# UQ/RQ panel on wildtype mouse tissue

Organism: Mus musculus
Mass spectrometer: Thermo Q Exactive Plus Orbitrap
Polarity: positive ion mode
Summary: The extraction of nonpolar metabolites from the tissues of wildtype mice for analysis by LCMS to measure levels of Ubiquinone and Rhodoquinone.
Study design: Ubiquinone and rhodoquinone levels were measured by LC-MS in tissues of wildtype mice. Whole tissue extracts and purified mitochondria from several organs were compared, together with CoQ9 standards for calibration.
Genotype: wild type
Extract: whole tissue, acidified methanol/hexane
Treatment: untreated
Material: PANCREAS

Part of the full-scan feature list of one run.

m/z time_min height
872.478 11.40 1.5e4
819.594 11.40 2.7e4
867.502 11.40 1.6e4
908.520 11.41 1.9e4
815.704 11.41 2.9e4
779.568 11.41 2.2e4
831.563 11.41 1.9e4
878.572 11.41 3.0e4
883.509 11.42 3.0e4
822.586 11.42 1.6e4
830.564 11.42 3.4e4
820.579 11.42 1.8e4
826.491 11.42 1.8e4
851.486 11.42 1.7e4
880.589 11.42 1.7e4
773.581 11.43 4.5e4
758.799 11.43 1.5e4
828.535 11.43 2.1e4
900.543 11.43 1.8e4
877.556 11.43 2.2e4
815.681 11.43 2.5e4
866.479 11.43 2.4e4
874.498 11.45 1.9e4
705.572 11.45 1.5e4
881.506 11.45 1.8e4
815.702 11.45 2.5e4
877.569 11.45 2.2e4
890.591 11.46 1.7e4
883.500 11.46 2.5e4
820.579 11.46 1.6e4
828.524 11.47 2.0e4
881.506 11.47 1.6e4
731.588 11.48 1.9e4
890.459 11.49 1.7e4
